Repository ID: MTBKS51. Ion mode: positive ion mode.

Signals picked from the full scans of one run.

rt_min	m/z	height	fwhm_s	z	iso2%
15.98	656.558	1.3e2	5	-	-
15.98	584.483	1.1e2	4	-	-
15.98	485.376	1.0e2	5	-	-
15.98	543.441	9.9e1	19	-	-
15.98	473.361	8.7e1	4	-	-
15.98	411.352	8.1e1	11	-	-
15.98	638.545	7.2e1	6	-	-
15.98	429.302	6.4e1	4	-	-
15.98	457.338	6.2e1	3	-	-
15.98	714.653	6.1e1	6	-	-
15.98	556.567	5.8e1	14	-	-
15.98	663.448	4.9e1	10	-	-
15.98	710.614	4.9e1	5	-	-
15.98	751.514	4.4e1	5	-	-
15.99	587.506	1.2e2	16	-	-
15.99	451.381	9.8e1	18	-	-
15.99	649.607	8.7e1	5	-	-
15.99	682.600	8.1e1	7	-	-
15.99	597.596	6.6e1	6	-	-
15.99	471.353	5.9e1	4	-	-
15.99	365.287	5.8e1	5	-	-
15.99	583.473	4.9e1	4	-	-
15.99	731.557	4.8e1	6	-	-
15.99	617.435	4.8e1	2	-	-
15.99	694.688	4.4e1	3	-	-
15.99	730.692	3.4e1	6	-	-
16.00	557.446	9.8e1	9	-	-
16.00	527.413	9.0e1	20	-	-
16.00	422.366	8.3e1	8	-	-
16.00	486.384	6.6e1	7	-	-
16.00	353.285	5.6e1	11	-	-
16.00	679.669	4.1e1	7	-	-
16.01	612.524	1.4e2	6	-	-
16.01	644.583	1.3e2	12	1	-
16.01	452.402	1.3e2	9	-	-
16.01	642.562	1.2e2	5	-	-
16.01	464.405	1.1e2	10	-	-
16.01	595.580	1.1e2	19	-	-
16.01	470.450	9.5e1	8	-	-
16.01	468.364	8.0e1	5	-	-
16.01	616.448	7.2e1	4	-	-
16.01	456.440	7.0e1	8	-	-
16.01	460.366	6.7e1	9	-	-
16.01	412.373	5.5e1	6	-	-
16.01	708.614	4.7e1	3	-	-
16.01	406.336	4.3e1	10	-	-
16.01	349.285	4.0e1	16	-	-
16.01	383.316	4.0e1	4	-	-
16.01	368.305	3.9e1	8	-	-
16.01	703.667	3.8e1	8	-	-
16.01	406.923	3.6e1	5	-	-
16.01	686.177	3.6e1	8	-	-
16.02	664.648	1.0e2	20	-	-
16.02	421.346	7.8e1	4	-	-
16.02	688.659	7.6e1	6	-	-
16.02	367.305	6.8e1	6	-	-
16.02	533.361	6.4e1	10	-	-
16.02	352.297	5.9e1	5	-	-
16.02	682.610	5.9e1	9	-	-
16.02	489.327	5.8e1	6	-	-
16.02	486.492	4.9e1	7	-	-
16.02	393.308	4.5e1	4	-	-
16.02	681.427	4.5e1	6	-	-
16.02	730.525	4.5e1	4	-	-
16.02	581.567	1.3e2	6	-	-
16.02	626.543	1.2e2	6	-	-
16.02	635.606	1.0e2	25	-	-
16.02	477.399	9.6e1	10	-	-
16.02	703.529	6.5e1	7	-	-
16.02	680.689	5.8e1	4	-	-
16.02	525.385	5.0e1	4	-	-
16.02	469.348	4.7e1	3	-	-
16.02	432.349	4.7e1	9	-	-
16.03	453.397	9.4e1	9	-	-
16.03	666.661	8.5e1	11	-	-
16.03	515.414	8.2e1	15	-	-
16.03	501.398	7.8e1	10	-	-
16.03	427.379	7.5e1	4	-	-
16.03	631.583	7.4e1	4	-	-
16.03	448.373	7.2e1	10	-	-
16.03	434.355	5.1e1	3	-	-
16.03	500.507	4.4e1	5	-	-
16.03	661.459	4.1e1	3	-	-
16.03	702.681	4.0e1	4	-	-
16.03	432.341	3.9e1	7	-	-
16.04	424.366	1.1e2	6	-	-
16.04	559.469	9.8e1	4	-	-
16.04	543.431	9.4e1	5	-	-
16.04	585.487	8.8e1	27	-	-
16.04	699.587	6.9e1	5	-	-
16.04	597.485	6.6e1	6	-	-
16.04	684.615	6.2e1	4	-	-
16.04	514.520	5.5e1	8	-	-
16.04	711.584	4.0e1	5	-	-
16.04	598.618	4.0e1	8	-	-
16.04	398.366	3.8e1	5	-	-
16.05	610.605	1.4e2	4	-	-
16.05	660.612	1.3e2	8	1	-
16.05	607.575	1.2e2	7	-	-
16.05	441.357	1.0e2	5	-	-
16.05	638.637	1.0e2	12	-	-
16.05	542.554	8.4e1	12	-	-
16.05	415.298	6.6e1	7	-	-
16.05	514.415	6.6e1	5	-	-
16.05	665.650	6.0e1	6	-	-
16.05	564.409	5.1e1	4	-	-
16.05	610.169	4.0e1	17	-	-
16.05	322.293	3.7e1	11	-	-
16.06	545.460	1.2e2	17	-	-
16.06	408.354	7.8e1	13	-	-
16.06	489.403	7.8e1	10	-	-
16.06	513.513	7.4e1	5	-	-
16.06	513.405	7.1e1	10	-	-
16.06	554.433	6.6e1	6	-	-
16.06	790.557	5.5e1	6	-	-
16.06	442.419	5.2e1	5	-	-
16.06	689.646	5.0e1	4	-	-
16.06	678.227	3.8e1	7	-	-
16.06	428.415	3.6e1	4	-	-
16.07	426.384	1.1e2	5	-	-
16.07	633.584	1.0e2	7	-	-
16.07	647.609	7.9e1	14	-	-
16.07	421.340	7.8e1	8	-	-
16.07	489.335	6.8e1	7	-	-
16.07	616.438	6.5e1	9	-	-
16.07	704.677	6.1e1	18	-	-
16.07	217.104	4.7e1	29	-	-
16.08	619.582	1.1e2	2	-	-
16.08	475.386	1.0e2	14	-	-
16.08	459.342	9.6e1	22	-	-
16.08	678.660	8.4e1	14	-	-
16.08	443.328	8.4e1	27	-	-
16.08	690.653	8.2e1	8	-	-
16.08	686.633	7.7e1	7	-	-
16.08	493.434	1.2e2	14	-	-
16.08	617.556	1.0e2	3	-	-
16.08	422.362	8.1e1	6	-	-
16.08	631.574	7.8e1	2	-	-
16.08	659.495	6.5e1	3	-	-
16.08	500.403	6.0e1	14	-	-
16.08	469.440	5.7e1	5	-	-
16.08	407.336	4.9e1	3	-	-
16.08	420.346	4.2e1	5	-	-
16.09	650.631	1.4e2	10	-	-
16.09	571.455	1.1e2	3	-	-
16.09	426.390	9.6e1	12	-	-
16.09	483.454	8.6e1	3	-	-
16.09	540.425	8.0e1	16	-	-
16.09	568.461	7.9e1	4	-	-
16.09	363.273	7.3e1	9	-	-
16.09	696.606	6.8e1	5	-	-
16.09	284.908	6.2e1	8	-	-
16.09	675.629	6.2e1	3	-	-
16.09	434.360	5.5e1	7	-	-
16.09	611.623	5.2e1	9	-	-
16.09	486.483	4.7e1	4	-	-
16.09	611.524	4.6e1	3	-	-
16.09	720.711	3.5e1	4	-	-
16.10	628.549	1.4e2	4	-	-
16.10	452.399	1.2e2	17	-	-
16.10	664.648	1.1e2	6	-	-
16.10	425.362	9.4e1	15	-	-
16.10	649.618	8.4e1	13	-	-
16.10	439.383	7.9e1	17	-	-
16.10	706.698	4.9e1	9	-	-
16.10	718.697	4.2e1	4	-	-
16.10	610.162	3.3e1	3	-	-
16.11	511.485	1.3e2	7	-	-
16.11	584.488	1.2e2	5	-	-
16.11	519.455	1.1e2	7	-	-
16.11	479.422	1.1e2	15	-	-
16.11	456.442	6.7e1	4	-	-
16.11	677.656	6.3e1	10	-	-
16.11	354.289	5.6e1	5	-	-
16.11	751.495	4.9e1	6	-	-
16.11	389.275	4.2e1	13	-	-
16.11	375.264	3.6e1	9	-	-
16.11	359.236	3.4e1	4	-	-
16.12	589.522	1.3e2	10	-	-
16.12	626.545	1.3e2	5	-	-
16.12	449.370	9.9e1	55	-	-
16.12	647.599	8.4e1	6	-	-
16.12	439.378	8.1e1	8	-	-
16.12	672.623	7.7e1	5	-	-
16.12	397.335	6.6e1	19	-	-
16.12	367.300	6.5e1	4	-	-
16.12	672.489	6.1e1	4	-	-
16.12	639.639	5.4e1	10	-	-
16.12	313.234	5.3e1	12	-	-
16.12	368.303	4.3e1	5	-	-
16.13	605.561	1.4e2	23	-	-
16.13	610.597	1.3e2	10	-	-
16.13	621.590	1.1e2	18	-	-
16.13	429.310	6.7e1	26	-	-
16.13	699.585	6.3e1	5	-	-
16.13	460.361	6.3e1	3	-	-
16.13	687.523	5.5e1	6	-	-
16.13	561.388	3.2e1	5	-	-
16.13	543.435	9.8e1	8	-	-
16.13	670.591	8.9e1	3	-	-
